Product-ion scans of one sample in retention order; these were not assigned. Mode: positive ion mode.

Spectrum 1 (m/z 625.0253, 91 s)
290.929:3 331.955:6 353.956:3 393.971:6 413.976:3 415.973:5 455.988:4 475.994:6 477.988:9 540.006:18 541.006:5 558.017:8 622.030:100 623.032:47

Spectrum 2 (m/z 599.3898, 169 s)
123.116:28 159.066:26 184.171:88 185.172:20 202.107:25 216.124:73 246.151:16 285.180:21 298.200:50 302.197:28 385.263:19 461.268:20 499.303:42 599.386:100

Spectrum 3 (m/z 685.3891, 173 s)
80.982:12 84.083:16 123.128:12 202.108:100 236.993:12 245.150:11 284.187:29 402.210:16 455.882:11 485.293:25 486.297:13 528.890:13 622.026:33 685.393:36

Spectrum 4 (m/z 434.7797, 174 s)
102.093:35 124.118:12 128.106:14 145.050:57 147.086:12 202.107:100 202.955:10 203.113:21 234.908:10 241.139:10 284.185:19 285.188:14 324.218:14 334.711:10

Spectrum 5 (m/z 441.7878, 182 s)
102.088:19 115.039:16 123.118:24 145.050:30 159.067:31 184.136:37 184.169:18 202.107:100 203.111:31 216.123:85 245.151:17 284.185:45 285.184:24 324.216:26

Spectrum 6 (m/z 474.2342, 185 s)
99.044:12 101.026:8 102.090:12 102.944:8 115.040:19 123.119:18 159.068:20 160.035:7 176.090:7 216.123:100 217.128:18 232.935:7 415.925:8 474.240:20

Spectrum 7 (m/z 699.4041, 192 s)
123.116:21 145.052:12 159.072:8 202.106:100 203.111:12 216.123:60 228.123:22 284.186:18 298.203:18 485.290:21 486.282:14 499.302:9 567.362:8 699.400:37

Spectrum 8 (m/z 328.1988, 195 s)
81.069:20 95.089:14 99.045:41 101.022:19 105.070:11 115.041:18 123.116:18 143.094:13 144.069:17 145.049:45 159.067:23 184.133:13 202.108:100 216.125:30

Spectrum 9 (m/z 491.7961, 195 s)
123.117:33 124.125:15 145.051:54 159.067:15 160.061:15 166.165:13 202.108:100 203.110:16 216.122:66 217.134:13 284.183:25 291.198:16 384.735:15 391.738:23

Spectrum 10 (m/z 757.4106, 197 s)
124.118:15 202.106:21 203.059:17 216.123:100 217.124:29 218.130:15 221.132:16 260.110:44 298.202:23 342.194:24 343.196:16 499.306:41 642.738:16 757.417:53

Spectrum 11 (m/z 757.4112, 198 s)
84.079:9 123.120:13 134.999:9 203.059:11 216.123:28 242.133:13 260.113:100 261.117:21 342.196:12 416.233:11 543.290:13 544.286:10 682.891:9 757.410:47

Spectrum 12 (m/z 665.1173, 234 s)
55.035:9 147.078:8 163.077:9 280.765:7 311.076:9 333.060:43 335.061:9 353.044:7 355.044:100 356.048:17 356.088:7 357.043:15 358.144:11 645.123:16

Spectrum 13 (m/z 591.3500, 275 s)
91.054:3 105.071:4 117.070:5 155.087:2 191.086:4 205.103:2 233.133:24 234.136:6 278.191:100 279.195:25 280.198:2

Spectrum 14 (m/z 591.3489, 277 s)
105.069:10 137.090:12 152.933:13 163.049:11 191.086:11 233.133:33 241.007:10 277.199:12 278.190:100 279.191:34 308.721:11 420.890:10 508.836:10 565.352:10

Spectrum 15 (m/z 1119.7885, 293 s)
126.054:24 138.056:100 139.059:17 144.071:20 159.092:42 168.067:51 186.076:35 204.087:84 262.174:18 284.132:17 366.138:92 512.204:26 667.700:17 905.904:20

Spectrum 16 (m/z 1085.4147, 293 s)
101.076:19 120.079:26 126.054:25 138.057:50 139.055:18 168.065:22 186.079:19 204.086:100 274.089:23 351.213:18 366.141:43 442.736:18 493.254:19 521.237:18

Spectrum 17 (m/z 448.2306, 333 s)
103.038:5 121.103:4 129.053:8 133.065:100 134.069:12 151.070:4 170.107:6 175.118:5 243.104:5 297.131:11 303.154:4 330.889:5 387.327:6 390.929:4

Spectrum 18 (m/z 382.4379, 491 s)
85.032:12 95.085:13 96.927:10 112.032:13 129.045:11 149.961:9 157.012:9 213.249:9 215.256:10 259.244:10 297.104:10 324.327:9 331.215:9 382.440:100

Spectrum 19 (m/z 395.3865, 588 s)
56.949:8 84.958:7 134.097:100 135.099:9 158.963:11 250.156:11 309.186:11 322.252:86 323.259:65 324.262:15 339.053:7 352.355:10 378.679:7 393.231:9

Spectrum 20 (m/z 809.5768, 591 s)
87.044:100 117.090:41 145.084:19 175.133:36 176.980:17 203.131:36 216.934:19 233.173:21 319.211:29 341.187:19 343.224:21 457.277:23 510.367:25 533.329:21

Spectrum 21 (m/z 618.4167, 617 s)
109.104:64 125.992:55 177.158:53 178.117:56 217.077:52 247.201:52 266.100:52 291.233:100 301.151:52 476.008:74 540.005:90 558.017:69 615.354:79 615.572:74

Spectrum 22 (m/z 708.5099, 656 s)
439.204:17 440.204:6 495.266:78 496.270:27 551.329:100 552.333:34 553.334:8 607.390:89 608.396:39 609.398:11 663.453:86 664.457:44 665.457:11 708.508:6

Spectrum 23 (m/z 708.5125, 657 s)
439.202:19 440.206:10 495.267:92 495.321:8 496.270:29 551.330:100 552.332:46 553.332:8 607.393:100 608.396:52 609.399:8 663.453:77 664.459:45 665.464:14

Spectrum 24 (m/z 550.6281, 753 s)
172.093:10 186.121:11 193.087:8 214.016:9 270.142:9 301.192:8 305.930:8 327.201:10 379.221:8 427.322:8 468.067:10 505.314:8 547.340:8 550.628:100

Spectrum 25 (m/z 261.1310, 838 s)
85.028:12 90.976:8 105.071:11 110.071:8 119.050:9 147.001:8 148.088:10 161.097:9 189.089:17 216.135:9 217.159:11 220.201:8 245.116:10 261.130:100

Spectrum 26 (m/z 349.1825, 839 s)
80.948:6 107.085:6 177.091:7 189.124:6 199.110:8 203.096:6 208.098:6 229.016:7 235.127:7 245.196:8 278.096:6 345.705:7 347.164:21 349.182:100

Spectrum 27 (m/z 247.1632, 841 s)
83.059:3 107.058:10 124.085:100 125.087:7 126.089:1 148.085:24 149.088:3 165.111:8 206.136:1

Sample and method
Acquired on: maXis
Method: RPLC positive mode, maXis impact HD
Run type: blank
Study: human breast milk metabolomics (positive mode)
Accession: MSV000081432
